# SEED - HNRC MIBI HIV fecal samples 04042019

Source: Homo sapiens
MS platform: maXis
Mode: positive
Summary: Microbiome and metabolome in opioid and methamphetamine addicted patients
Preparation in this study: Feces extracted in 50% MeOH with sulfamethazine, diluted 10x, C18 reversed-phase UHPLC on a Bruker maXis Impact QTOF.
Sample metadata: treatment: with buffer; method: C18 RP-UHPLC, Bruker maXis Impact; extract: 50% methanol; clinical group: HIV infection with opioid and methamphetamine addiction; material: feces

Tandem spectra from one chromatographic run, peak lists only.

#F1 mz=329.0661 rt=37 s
strong (>30%): 106.999
medium (5-30%): 180.013 150.058 148.044 133.033 115.062 114.054 108.995 108.001 88.034 87.026 73.012
weak (<5%): 116.068

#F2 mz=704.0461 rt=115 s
strong (>30%): 644.012
medium (5-30%): 645.015 643.938 602.030

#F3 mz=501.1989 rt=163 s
strong (>30%): 501.196 393.209
medium (5-30%): 413.143 395.133 394.211 369.117 351.109 349.185 325.092 307.081 261.139 217.106
weak (<5%): 457.177 375.195 308.088 305.156 287.153 263.055

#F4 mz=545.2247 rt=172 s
strong (>30%): 545.224
medium (5-30%): 437.236 369.116 307.084 305.161 261.132
weak (<5%): 457.167 419.226 395.137 393.207 351.113 349.192 339.166 325.091 243.123 136.076 120.083

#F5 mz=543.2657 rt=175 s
strong (>30%): 279.134
medium (5-30%): 510.190 440.163 439.157 336.205 324.133 280.138 195.089 110.072 70.066
weak (<5%): 482.199 393.222 337.202 322.149 318.196 306.117 237.134 171.149

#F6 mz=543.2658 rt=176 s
strong (>30%): 279.134 110.072
medium (5-30%): 523.272 522.271 510.192 440.170 439.160 336.207 324.127 280.135 237.137 195.088 111.074 70.066
weak (<5%): 393.220 302.097 182.081 171.151

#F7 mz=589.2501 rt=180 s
strong (>30%): 589.247 481.262
medium (5-30%): 558.019 437.234 413.147 369.114 351.104 325.101 307.084 201.128 160.044 129.103 124.038

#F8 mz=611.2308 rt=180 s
strong (>30%): 611.232
medium (5-30%): 591.252 270.143 234.153 233.151 202.126 201.123 174.133 173.128
weak (<5%): 358.180 357.183 289.153 288.155 284.161 271.148 258.111 240.100 215.137

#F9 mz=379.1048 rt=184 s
strong (>30%): 379.104 377.180 336.097 308.103 285.064 214.061
medium (5-30%): 335.093 334.082 320.075 319.071 293.086 292.084 291.078 286.069 263.081 242.055 215.065 189.065

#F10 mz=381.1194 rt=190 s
strong (>30%): 293.092
medium (5-30%): 381.119 336.101 308.099 294.096 265.097 238.091 201.126 199.050 171.053 146.059 86.097
weak (<5%): 276.091 266.097 264.091 250.082 216.078 132.046

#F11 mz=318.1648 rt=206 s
strong (>30%): 315.657 186.101 163.028 144.988 89.061

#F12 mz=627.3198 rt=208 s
strong (>30%): 627.319 624.033
medium (5-30%): 625.037 569.313 542.020
weak (<5%): 622.023 479.999

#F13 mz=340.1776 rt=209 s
strong (>30%): 340.177 133.087 89.061
medium (5-30%): 233.070 161.068 144.075

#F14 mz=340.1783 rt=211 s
strong (>30%): 340.177 337.669 177.113 133.085 89.059
medium (5-30%): 323.120 287.141 233.073 145.016 136.078 129.101 84.082

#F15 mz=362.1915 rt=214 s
strong (>30%): 362.191 177.112 133.086 89.061
medium (5-30%): 359.687 337.671 287.148 233.072 144.076 90.063
weak (<5%): 360.194 359.175 347.170 243.120 221.139 217.099 189.041 134.089

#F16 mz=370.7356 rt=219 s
strong (>30%): 177.112 133.086 89.060
medium (5-30%): 124.080 102.068 87.043 80.056 73.030
weak (<5%): 303.140 287.142 195.124 155.100 115.074 90.052

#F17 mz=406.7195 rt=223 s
strong (>30%): 406.720 89.060
medium (5-30%): 177.112 144.076 133.086
weak (<5%): 404.714 404.211 403.710 305.158 265.164 243.122 233.076 221.138 199.099 178.115 155.069 134.091 90.064

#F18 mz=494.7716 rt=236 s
strong (>30%): 494.771
medium (5-30%): 177.113 144.077 133.086 89.060
weak (<5%): 492.261 491.761 391.198 375.199 221.138 188.103 178.115 166.090

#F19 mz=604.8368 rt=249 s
strong (>30%): 604.836 133.086
medium (5-30%): 177.112 166.089 144.077 89.061
weak (<5%): 601.830 221.139 188.102 178.114 155.099 146.093 134.090 131.070 124.080 102.068 87.046 80.055

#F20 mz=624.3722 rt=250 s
strong (>30%): 622.029
medium (5-30%): 540.006 133.086
weak (<5%): 558.017 477.990 177.112 89.060

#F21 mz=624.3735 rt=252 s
strong (>30%): 622.029
medium (5-30%): 540.008
weak (<5%): 558.018 477.989 133.086

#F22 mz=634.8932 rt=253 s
strong (>30%): 177.112 133.086 89.060
medium (5-30%): 265.169 221.139 199.124 178.116 166.089 155.099 146.093 144.078 134.089 131.076 124.080 111.075 102.071 87.045 80.054

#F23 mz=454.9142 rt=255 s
strong (>30%): 454.915 177.112 133.086 89.061
medium (5-30%): 452.902 438.245 349.177 221.142 178.116 166.091 144.076 134.089 131.070 124.079 102.068 90.062 73.030

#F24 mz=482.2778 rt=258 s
strong (>30%): 177.113 144.076 133.085 89.061
medium (5-30%): 365.147 331.181 232.129 221.139 178.116 166.091 161.065 152.060 131.069 87.045

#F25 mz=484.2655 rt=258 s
strong (>30%): 484.263 177.112 133.086 89.060
medium (5-30%): 482.587 482.263 481.924 393.208 221.136 199.088 188.105 166.092 144.075 102.068 90.066 80.054

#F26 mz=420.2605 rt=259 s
strong (>30%): 121.065
medium (5-30%): 209.114 166.093 165.092 147.078 133.087 122.067 93.073
weak (<5%): 91.056 89.060

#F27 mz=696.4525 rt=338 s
strong (>30%): 696.456 221.153 177.127 133.086 89.059
medium (5-30%): 680.427 679.424 265.180 222.156 219.171 211.129 203.144 178.134 175.099 165.091 149.097 147.080 121.064

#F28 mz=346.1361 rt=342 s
strong (>30%): 154.932 136.921
medium (5-30%): 341.124 323.125 225.153 190.954 172.943 156.933
weak (<5%): 305.115

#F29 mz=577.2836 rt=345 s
strong (>30%): 311.127
medium (5-30%): 313.126 312.130 142.939
weak (<5%): 329.139

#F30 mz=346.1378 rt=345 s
strong (>30%): 154.933 136.922
medium (5-30%): 305.111 243.164 190.952 172.945
weak (<5%): 261.174 138.918

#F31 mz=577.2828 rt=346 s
strong (>30%): 311.127
medium (5-30%): 312.130 142.939
weak (<5%): 313.129

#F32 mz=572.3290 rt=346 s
strong (>30%): 311.127 289.146 120.957
medium (5-30%): 307.158 291.143 290.150 142.938
weak (<5%): 569.324 136.924 133.087 122.952

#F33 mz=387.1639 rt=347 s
strong (>30%): 154.933 136.922
medium (5-30%): 341.131 323.121 305.110 190.953 172.943 138.918
weak (<5%): 359.141 342.131 156.930

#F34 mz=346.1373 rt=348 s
strong (>30%): 154.933 136.923
medium (5-30%): 305.108 190.954 172.943 138.920
weak (<5%): 341.130 243.165

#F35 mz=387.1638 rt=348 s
strong (>30%): 154.933 136.923
medium (5-30%): 359.142 342.137 341.133 323.121 305.112 190.953 172.943 138.921
weak (<5%): 243.164 225.155 192.881 156.928

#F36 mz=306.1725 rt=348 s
strong (>30%): 154.933 136.922
medium (5-30%): 259.156 190.951 172.944 140.915 138.921
weak (<5%): 156.928

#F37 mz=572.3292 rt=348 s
strong (>30%): 311.128 289.145 120.957
medium (5-30%): 525.289 468.330 291.142 290.148 259.205 177.113 147.082 142.939 133.087 89.060
weak (<5%): 569.310 437.237 260.213 122.957 102.069

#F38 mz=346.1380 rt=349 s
strong (>30%): 154.933 136.923
medium (5-30%): 305.109 243.163 190.953 172.942
weak (<5%): 341.134 120.926

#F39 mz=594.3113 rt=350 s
strong (>30%): 311.128
medium (5-30%): 312.132 142.940
weak (<5%): 313.127

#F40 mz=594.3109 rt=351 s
strong (>30%): 311.128
medium (5-30%): 313.126 312.132 142.940
weak (<5%): 329.140

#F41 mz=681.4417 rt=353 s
strong (>30%): 416.288 415.285
medium (5-30%): 433.297 417.291 357.282
weak (<5%): 434.300 359.288 358.285

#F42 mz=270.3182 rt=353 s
strong (>30%): 270.318 186.223
medium (5-30%): 158.192
weak (<5%): 187.228 184.209

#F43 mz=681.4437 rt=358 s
strong (>30%): 415.287
medium (5-30%): 433.298 416.289 413.272 293.222
weak (<5%): 417.294 358.286 357.281

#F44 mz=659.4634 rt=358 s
strong (>30%): 357.283
medium (5-30%): 610.365 358.286 355.266 339.273 311.129 215.181
weak (<5%): 659.461 610.870 359.287 321.260 254.216 247.171 243.214 221.156 195.140 149.133 135.118

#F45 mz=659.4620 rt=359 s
strong (>30%): 358.286 357.282
medium (5-30%): 659.459 610.870 610.366 355.269 339.272 311.129 247.173 221.154 215.182 195.141 89.062
weak (<5%): 337.257 261.185 243.213 229.200 133.087

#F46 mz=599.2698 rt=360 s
strong (>30%): 311.129
medium (5-30%): 599.266 313.130 312.133 142.940

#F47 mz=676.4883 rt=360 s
strong (>30%): 415.287 357.283
medium (5-30%): 632.375 611.262 593.253 443.072 433.299 425.068 414.268 413.272 410.325 358.288 339.273 311.125 292.896 256.871 243.212 133.086

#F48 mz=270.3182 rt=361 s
strong (>30%): 270.318 186.224
weak (<5%): 187.226 184.209 114.131 102.130

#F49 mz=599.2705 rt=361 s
strong (>30%): 311.129
medium (5-30%): 599.268 329.139 313.130 312.131 142.940

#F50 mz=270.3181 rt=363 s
strong (>30%): 270.319 186.224
medium (5-30%): 158.192
weak (<5%): 187.232 184.208 102.129

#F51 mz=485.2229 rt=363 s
strong (>30%): 406.267 405.264
medium (5-30%): 299.261
weak (<5%): 423.189 407.268 155.010

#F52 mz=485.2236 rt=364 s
strong (>30%): 405.263
medium (5-30%): 423.191 406.267 311.125 299.259
weak (<5%): 300.265 293.138

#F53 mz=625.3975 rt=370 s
strong (>30%): 625.397 622.034
medium (5-30%): 623.036 540.010 177.114 133.087
weak (<5%): 558.021 477.994 475.995 393.974 89.061

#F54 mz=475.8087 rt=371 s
strong (>30%): 437.240 393.212 305.160 191.109 177.114 147.082 133.087 89.061
medium (5-30%): 451.234 349.187 261.133 259.209 199.097 173.098 144.078 124.082 102.069 87.045

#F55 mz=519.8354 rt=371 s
strong (>30%): 481.266 177.114 147.082 133.087 89.061
medium (5-30%): 495.261 451.234 437.239 393.212 349.186 305.159 259.207 191.108 173.097 144.078 124.082 102.069 87.045

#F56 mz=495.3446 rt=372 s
strong (>30%): 481.266 437.240 177.113 147.082 133.087 89.061
medium (5-30%): 451.235 393.213 349.185 305.160 261.134 259.208 221.140 191.108 173.097 166.091 144.078 87.045

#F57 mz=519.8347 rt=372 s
strong (>30%): 481.266 177.113 147.082 133.087 89.061
medium (5-30%): 495.260 437.240 393.212 349.186 305.159 259.207 221.140 191.109 173.097 166.091 144.078 102.069 87.046

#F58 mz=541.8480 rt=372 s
strong (>30%): 525.292 481.266 177.114 133.087 89.061
medium (5-30%): 539.287 495.261 437.240 393.213 349.186 259.207 221.140 191.108 166.091 147.082 144.078 102.069 87.045

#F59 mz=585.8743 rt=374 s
strong (>30%): 177.113 133.087 89.061
medium (5-30%): 583.312 569.319 525.291 481.266 437.239 393.213 259.207 221.140 188.105 166.091 155.101 147.081 144.078 124.081 102.069

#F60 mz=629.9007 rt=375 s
strong (>30%): 177.113 133.087 89.061
medium (5-30%): 627.340 613.344 569.318 525.290 481.264 437.240 259.207 221.140 188.105 166.092 147.082 144.078 124.082 102.069 87.046
